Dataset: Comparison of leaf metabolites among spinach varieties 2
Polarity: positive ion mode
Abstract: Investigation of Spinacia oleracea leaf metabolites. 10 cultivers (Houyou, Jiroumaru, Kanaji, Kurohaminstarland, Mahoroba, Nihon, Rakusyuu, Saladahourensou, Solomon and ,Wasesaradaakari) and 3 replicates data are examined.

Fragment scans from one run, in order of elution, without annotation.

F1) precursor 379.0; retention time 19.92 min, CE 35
**large (25-100%)** 310.0 311.0

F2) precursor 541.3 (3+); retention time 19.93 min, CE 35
**large (25-100%)** 736.9 737.6
**small (0-25%)** 405.3 491.6 497.8 498.5 510.1 525.9 583.2

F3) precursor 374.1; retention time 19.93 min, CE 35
**large (25-100%)** 164.1 177.2 178.4 194.7 300.1 356.2
**small (0-25%)** 179.3 180.2 219.1 301.3 313.1 325.4 336.9 338.7

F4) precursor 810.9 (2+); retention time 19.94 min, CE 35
**large (25-100%)** 679.9 680.6 736.4 737.0 1164.6
**small (0-25%)** 666.1 722.7 787.9 788.6 793.3 801.7 1065.5 1165.6 1221.6

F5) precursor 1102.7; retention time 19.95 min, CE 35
**large (25-100%)** 647.3 665.2 666.3 1044.5 1084.6
**small (0-25%)** 485.3 486.3 607.2 648.4 892.4 893.4 971.5 989.4 1043.5

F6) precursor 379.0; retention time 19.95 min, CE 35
**large (25-100%)** 310.1 311.0

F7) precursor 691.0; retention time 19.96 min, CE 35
**large (25-100%)** 496.2 617.4 641.3 655.1 665.8 669.1 670.2 673.3
**small (0-25%)** 509.0 559.1 602.4 647.3 672.4 676.8

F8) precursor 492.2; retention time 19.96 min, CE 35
**large (25-100%)** 345.2
**small (0-25%)** 260.2 363.1 474.3

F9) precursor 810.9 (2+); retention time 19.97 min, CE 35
**large (25-100%)** 680.2 736.6
**small (0-25%)** 665.9 666.5 722.7 737.5 787.8 788.7 793.7 1065.5 1164.6 1165.6 1221.6 1222.6

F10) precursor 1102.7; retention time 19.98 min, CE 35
**large (25-100%)** 485.3 647.3 648.3 665.3 666.3 1084.7
**small (0-25%)** 486.3 607.4 892.5 971.2 989.5 1043.6 1044.6 1083.6

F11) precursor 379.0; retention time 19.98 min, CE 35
**large (25-100%)** 310.0 311.0

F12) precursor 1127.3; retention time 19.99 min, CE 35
**large (25-100%)** 1068.8 1108.7
**small (0-25%)** 901.6 995.5 996.9 997.8 1066.7 1067.7 1069.8

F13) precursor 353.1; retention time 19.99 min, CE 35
**large (25-100%)** 177.1 307.9 335.1
**small (0-25%)** 115.1 155.3 251.2 260.2 261.3 277.1 312.0 319.5 320.7 321.3 330.4

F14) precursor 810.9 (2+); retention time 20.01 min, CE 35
**large (25-100%)** 666.1 679.8 680.5 722.7 736.4 737.0 788.1 1164.5
**small (0-25%)** 727.7 793.2 793.9 1065.5 1165.6 1221.6

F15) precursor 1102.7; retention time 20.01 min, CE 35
**large (25-100%)** 648.4 665.4 666.4 1084.7
**small (0-25%)** 485.3 486.3 505.2 608.3 647.3 892.5 893.5 989.5 1044.0 1044.6

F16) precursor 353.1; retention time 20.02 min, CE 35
**large (25-100%)** 308.2 335.2
**small (0-25%)** 115.3 137.3 155.1 159.2 245.3 258.3 274.8 292.3 320.4 330.9 336.3 346.4

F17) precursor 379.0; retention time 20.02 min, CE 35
**large (25-100%)** 310.1 311.0

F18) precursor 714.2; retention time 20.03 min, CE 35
**large (25-100%)** 685.8 697.0
**small (0-25%)** 641.3 643.8 678.7 695.4 698.1 699.8

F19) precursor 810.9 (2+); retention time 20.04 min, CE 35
**large (25-100%)** 680.1 736.6
**small (0-25%)** 666.1 722.4 723.3 727.7 737.5 787.8 788.7 793.6 1065.5 1164.6 1165.6 1221.5

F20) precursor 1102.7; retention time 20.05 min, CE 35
**large (25-100%)** 647.3 648.3 665.4 666.3 1044.5 1084.7
**small (0-25%)** 485.3 486.3 607.3 608.4 892.4 893.4 1043.4 1083.6

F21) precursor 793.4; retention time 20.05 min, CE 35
**large (25-100%)** 774.5
**small (0-25%)** 360.1 747.9 751.1 754.0 759.8 772.3

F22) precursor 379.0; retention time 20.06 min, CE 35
**large (25-100%)** 310.0 311.0

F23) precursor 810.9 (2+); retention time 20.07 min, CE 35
**large (25-100%)** 680.0 736.4 737.0 788.2
**small (0-25%)** 665.8 680.9 722.7 793.5 994.4 1065.5 1164.5 1165.6 1221.6 1222.6

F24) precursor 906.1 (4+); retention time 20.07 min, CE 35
**large (25-100%)** 1088.4 1115.7 1121.3 1122.0 1170.5
**small (0-25%)** 874.2 878.0 1082.6 1109.4 1115.1 1126.1 1132.0 1159.8 1164.5

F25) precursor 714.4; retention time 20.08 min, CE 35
**large (25-100%)** 561.1 643.8 685.6 695.4 697.0 698.1
**small (0-25%)** 289.1 360.0 472.9 608.0 652.8 664.7 676.9 678.2

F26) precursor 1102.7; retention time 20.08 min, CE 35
**large (25-100%)** 647.3 648.3 665.3 666.3 1084.6
**small (0-25%)** 339.2 485.4 486.3 607.4 892.5 971.5 1043.6 1044.5 1083.6

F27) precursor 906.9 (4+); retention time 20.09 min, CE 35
**large (25-100%)** 1088.6 1115.5 1121.3 1122.0 1170.7
**small (0-25%)** 891.0 1082.6 1089.5 1116.4 1132.2 1153.5 1159.2 1160.0 1164.8

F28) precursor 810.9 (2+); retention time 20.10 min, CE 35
**large (25-100%)** 680.1 736.3 737.1 788.0 1164.5
**small (0-25%)** 666.1 680.9 722.6 727.8 793.7 801.7 1065.5 1165.6 1221.6

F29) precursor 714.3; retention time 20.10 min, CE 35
**large (25-100%)** 561.2 643.7 697.2 702.5
**small (0-25%)** 685.3 695.0

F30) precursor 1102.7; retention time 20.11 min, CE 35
**large (25-100%)** 485.2 647.3 665.2 666.3 1084.6
**small (0-25%)** 339.2 486.2 504.4 607.2 648.3 892.4 1043.4 1044.4 1083.7

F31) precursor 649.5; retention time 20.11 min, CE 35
**large (25-100%)** 633.8
**small (0-25%)** 289.0 308.5 360.0 446.0 473.2 490.3 561.3 612.1 627.2 630.6 632.4 635.0 637.5

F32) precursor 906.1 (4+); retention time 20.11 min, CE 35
**large (25-100%)** 1088.6 1121.5
**small (0-25%)** 878.1 1082.5 1083.4 1115.5 1120.8 1122.2 1132.4 1153.8 1159.2 1164.2 1165.0 1170.9

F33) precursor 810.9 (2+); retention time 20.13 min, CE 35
**large (25-100%)** 680.0 736.6 788.2
**small (0-25%)** 666.1 681.0 722.6 727.7 737.4 793.2 1065.6 1164.6 1165.6 1221.6 1222.6

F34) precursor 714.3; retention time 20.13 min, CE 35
**large (25-100%)** 360.0 561.5 638.9 643.7 697.2

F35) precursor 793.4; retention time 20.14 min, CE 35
**large (25-100%)** 774.5
**small (0-25%)** 360.0 748.1 750.8 754.1 761.6 770.8 772.6 775.4

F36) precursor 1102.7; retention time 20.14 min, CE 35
**large (25-100%)** 647.3 665.3 666.4 1084.6
**small (0-25%)** 339.3 485.3 486.3 607.3 608.4 648.3 892.4 1043.7 1044.6 1083.6

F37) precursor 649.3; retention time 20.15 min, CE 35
**large (25-100%)** 633.9
**small (0-25%)** 360.0 473.1 561.2

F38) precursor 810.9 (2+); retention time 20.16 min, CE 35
**large (25-100%)** 679.9 680.5 736.3 737.0 788.1
**small (0-25%)** 666.1 722.7 792.8 793.6 994.4 1065.5 1164.6 1165.5 1221.6

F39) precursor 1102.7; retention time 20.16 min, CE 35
**large (25-100%)** 486.3 648.4 665.3 666.3 1044.6 1084.7
**small (0-25%)** 485.3 487.2 608.4 647.4 892.5 893.4 971.3 1044.0

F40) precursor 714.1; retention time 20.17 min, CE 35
**large (25-100%)** 697.1
**small (0-25%)** 360.0 561.2 611.9 643.9 690.8 698.2

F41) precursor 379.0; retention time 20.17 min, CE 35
**large (25-100%)** 310.0 311.0

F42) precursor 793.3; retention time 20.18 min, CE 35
**large (25-100%)** 774.4
**small (0-25%)** 360.1 689.5 747.6 750.8 761.6 772.2 775.5

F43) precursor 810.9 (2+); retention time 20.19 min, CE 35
**large (25-100%)** 679.9 680.5 736.4 737.0 788.1 1164.5
**small (0-25%)** 666.0 722.4 723.2 793.4 1065.5 1165.5 1221.6 1222.6

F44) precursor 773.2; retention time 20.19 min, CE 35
**large (25-100%)** 317.2
**small (0-25%)** 301.1 302.1 449.2 478.9 611.0 619.3 640.8 698.7 761.1

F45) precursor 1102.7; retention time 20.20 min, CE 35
**large (25-100%)** 486.2 647.3 648.3 665.4 666.4 1044.4 1084.7
**small (0-25%)** 339.3 485.3 504.3 892.5 971.5 1043.4 1083.8

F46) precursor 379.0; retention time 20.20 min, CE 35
**large (25-100%)** 310.1 311.0

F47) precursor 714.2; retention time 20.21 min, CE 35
**large (25-100%)** 360.0 644.0 678.3 683.8 685.5 695.4 697.1 704.0

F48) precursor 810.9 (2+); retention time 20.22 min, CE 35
**large (25-100%)** 679.9 736.6
**small (0-25%)** 666.1 680.5 722.6 727.7 737.5 788.2 793.6 801.6 1065.5 1164.6 1165.6 1221.6

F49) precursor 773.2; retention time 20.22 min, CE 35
**large (25-100%)** 317.1
**small (0-25%)** 301.1 302.0 359.2 449.1 461.2 479.1 593.1 611.0 640.9 740.5

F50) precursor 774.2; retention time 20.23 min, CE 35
**large (25-100%)** 317.0 318.1 612.2 641.7 642.4
**small (0-25%)** 303.3 450.2 683.1 714.4 718.1 729.1 756.5 759.6 764.6

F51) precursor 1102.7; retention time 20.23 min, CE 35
**large (25-100%)** 486.4 647.3 648.3 665.2 666.3 1084.5
**small (0-25%)** 485.3 607.4 892.5 893.3 971.5 1043.6 1044.6 1083.5

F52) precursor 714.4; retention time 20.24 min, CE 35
**large (25-100%)** 695.3 697.1
**small (0-25%)** 289.1 360.2 561.2 641.3 643.9 678.4 685.7 691.2 693.6 696.1 697.9 699.8

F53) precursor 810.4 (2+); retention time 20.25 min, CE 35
**large (25-100%)** 680.1 736.3 737.0 788.1 1164.6
**small (0-25%)** 666.1 722.4 723.1 727.8 788.9 793.2 1065.5 1165.5 1221.5

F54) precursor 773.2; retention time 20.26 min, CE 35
**large (25-100%)** 317.2 641.0
**small (0-25%)** 301.0 302.1 359.2 449.2 479.1 561.6 601.8 611.2 667.9 714.6 720.0 754.6

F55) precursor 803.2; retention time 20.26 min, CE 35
**large (25-100%)** 347.1 737.5
**small (0-25%)** 389.3 479.1 509.1 671.1 672.4 680.1 728.5 729.5 736.6 780.8 785.5 788.9

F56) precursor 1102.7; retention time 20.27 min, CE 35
**large (25-100%)** 647.4 648.4 665.3 666.3 1044.6 1084.7
**small (0-25%)** 339.2 485.3 486.4 487.4 608.3 892.5 893.5 1083.8

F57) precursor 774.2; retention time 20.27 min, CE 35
**large (25-100%)** 317.1 318.1 714.3 715.7 735.3
**small (0-25%)** 412.8 544.6 612.2 675.5 701.0 737.0 740.3 741.9 756.7

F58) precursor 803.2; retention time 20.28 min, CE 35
**large (25-100%)** 347.2
**small (0-25%)** 332.2 346.6 389.2 479.2 509.1 641.1 670.9 672.9 680.7 728.0 729.4 737.3 788.8

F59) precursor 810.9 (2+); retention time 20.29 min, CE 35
**large (25-100%)** 680.1 736.6
**small (0-25%)** 666.2 680.9 722.4 723.1 737.6 787.9 788.5 793.2 1065.5 1164.6 1165.6 1221.5

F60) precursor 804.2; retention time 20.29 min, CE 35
**large (25-100%)** 347.2 348.3 671.9 673.1 729.6
**small (0-25%)** 389.3 479.1 480.1 642.2 673.9 716.0 730.5 781.7 794.8

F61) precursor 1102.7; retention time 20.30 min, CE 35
**large (25-100%)** 647.4 665.3 666.3 1084.6
**small (0-25%)** 339.2 485.3 486.4 608.3 648.3 892.5 893.5 971.5 1044.6 1083.7

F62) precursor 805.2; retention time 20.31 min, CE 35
**large (25-100%)** 730.6 731.3 769.3
**small (0-25%)** 256.1 332.3 348.4 349.1 511.3 619.5 643.3 672.0 679.9 729.9 787.4

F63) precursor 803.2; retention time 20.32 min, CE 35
**large (25-100%)** 347.2 389.2 479.2 641.1 729.3
**small (0-25%)** 331.3 332.1 421.4 491.0 509.3 670.9 672.9 728.1 737.0

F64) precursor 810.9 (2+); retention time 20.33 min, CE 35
**large (25-100%)** 679.8 680.5 736.3 737.0 788.1 1164.5
**small (0-25%)** 666.0 722.6 793.8 801.7 1065.5 1165.6 1221.6 1222.6

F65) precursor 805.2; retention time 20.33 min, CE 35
**large (25-100%)** 347.3 348.1 349.1 389.2 390.2 391.2 479.4 481.3 511.1 709.6 730.7 782.6 785.0 786.0

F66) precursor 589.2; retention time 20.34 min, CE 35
**large (25-100%)** 323.1 391.0 456.5 541.2 559.1
**small (0-25%)** 189.3 311.2 369.2 575.0

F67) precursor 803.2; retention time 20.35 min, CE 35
**large (25-100%)** 347.1 389.1 479.1
**small (0-25%)** 332.2 359.2 491.2 508.6 509.2 641.2 671.1 672.9 729.4 781.0 786.1

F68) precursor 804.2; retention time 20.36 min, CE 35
**large (25-100%)** 347.1
**small (0-25%)** 332.2 389.2 479.2 509.0 641.2 670.9

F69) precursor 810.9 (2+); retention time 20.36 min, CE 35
**large (25-100%)** 680.1 736.6
**small (0-25%)** 666.1 722.6 727.7 737.4 788.1 793.2 1065.5 1066.6 1164.6 1165.6 1221.6 1222.6

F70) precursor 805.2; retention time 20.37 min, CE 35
**large (25-100%)** 332.2 333.1 347.1 348.1 349.1 360.5 480.3 642.9 673.0 730.0 731.0 758.5 787.3
**small (0-25%)** 777.1

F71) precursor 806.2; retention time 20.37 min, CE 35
**large (25-100%)** 330.4 331.1 347.3 348.2 349.2 350.2 392.4 480.3 643.9 653.2 709.7 788.3
**small (0-25%)** 685.1 686.8

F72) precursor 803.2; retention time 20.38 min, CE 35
**large (25-100%)** 347.2
**small (0-25%)** 332.2 389.2 479.2 491.3 509.0 641.3 670.9 729.4

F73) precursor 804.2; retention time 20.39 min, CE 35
**large (25-100%)** 347.1 729.7
**small (0-25%)** 332.2 348.2 389.2 479.1 491.2 509.1 641.0 671.0 672.8 673.6 737.7 785.1

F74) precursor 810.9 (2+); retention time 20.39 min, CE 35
**large (25-100%)** 679.8 680.5 736.4 737.0 788.2 1164.6
**small (0-25%)** 666.1 722.6 728.0 793.2 1065.5 1066.6 1165.6 1221.5

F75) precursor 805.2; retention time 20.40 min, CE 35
**large (25-100%)** 347.1 348.3 389.4 456.2 643.0 673.3 674.6 716.4 730.3 765.6 774.1 782.0 795.9
**small (0-25%)** 714.3

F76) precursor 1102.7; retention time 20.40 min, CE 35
**large (25-100%)** 485.3 647.3 665.3 666.4 1044.4 1084.6
**small (0-25%)** 486.4 607.2 608.3 648.4 891.5 892.6 1043.6 1083.7

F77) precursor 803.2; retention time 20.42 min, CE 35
**large (25-100%)** 347.2
**small (0-25%)** 332.2 389.3 479.2 509.0 641.0 658.9 670.9 672.8 681.0 729.3 736.8 737.5 788.9

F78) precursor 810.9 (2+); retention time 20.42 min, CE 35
**large (25-100%)** 680.1 736.6
**small (0-25%)** 666.0 681.0 722.3 723.1 737.5 788.1 793.2 1065.5 1164.6 1165.5 1221.5 1222.7

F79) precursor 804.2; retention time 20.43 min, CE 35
**large (25-100%)** 347.3 348.2 659.1 673.0 729.6 730.2 737.9 781.3
**small (0-25%)** 332.1 642.1 672.1 716.1 785.8 794.6

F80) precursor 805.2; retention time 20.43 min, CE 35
**large (25-100%)** 347.2 348.3 652.0 674.0 684.2 716.6 730.5 740.0
**small (0-25%)** 349.3 359.3 664.4 674.6 729.8 787.8

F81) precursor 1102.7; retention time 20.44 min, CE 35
**large (25-100%)** 647.3 648.2 665.3 666.3 1044.4 1084.6
**small (0-25%)** 339.2 485.3 486.4 607.3 608.4 892.4 893.4 1083.8

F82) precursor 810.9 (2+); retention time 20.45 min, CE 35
**large (25-100%)** 666.1 680.1 736.3 737.0 788.1
**small (0-25%)** 722.4 723.1 728.2 793.2 1065.5 1164.5 1165.6 1221.6 1222.6

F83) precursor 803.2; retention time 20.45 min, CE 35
**large (25-100%)** 347.2 737.3
**small (0-25%)** 332.0 640.9 670.8 672.9 680.3 680.9 715.5 723.3 728.1 729.3 781.2 788.9

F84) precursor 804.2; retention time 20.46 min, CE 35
**large (25-100%)** 347.2 348.2 673.1 729.3 729.9 730.5 737.1 737.9 781.1 787.3
**small (0-25%)** 480.1 681.3 781.9 786.3

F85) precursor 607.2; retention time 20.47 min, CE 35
**large (25-100%)** 395.3
**small (0-25%)** 363.3 396.4

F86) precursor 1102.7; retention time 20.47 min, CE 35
**large (25-100%)** 665.3 666.3 1084.7
**small (0-25%)** 339.2 485.3 486.3 607.3 647.3 648.4 892.4 971.5 1043.4 1044.4 1083.5

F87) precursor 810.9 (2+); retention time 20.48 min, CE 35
**large (25-100%)** 680.1 736.7
**small (0-25%)** 665.9 666.6 722.7 728.1 788.1 793.6 801.8 1065.5 1164.6 1165.6 1221.6 1222.7

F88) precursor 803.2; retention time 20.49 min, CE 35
**large (25-100%)** 347.1 680.9 729.5 737.4
**small (0-25%)** 389.2 509.0 672.8 680.1 715.5 723.3 727.7 728.5 736.6 788.7

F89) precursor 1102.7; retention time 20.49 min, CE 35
**large (25-100%)** 485.3 647.3 648.4 665.3 666.4 1044.4 1084.7
**small (0-25%)** 339.2 486.4 608.3 892.4 893.3 1043.3 1083.8

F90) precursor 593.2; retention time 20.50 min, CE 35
**large (25-100%)** 381.3 395.1 473.3 474.4 575.4
**small (0-25%)** 305.2 331.6 349.5 382.2 412.5 431.2 445.8 573.1 577.1

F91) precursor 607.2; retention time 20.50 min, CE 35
**large (25-100%)** 395.2
**small (0-25%)** 363.2 396.3 575.2
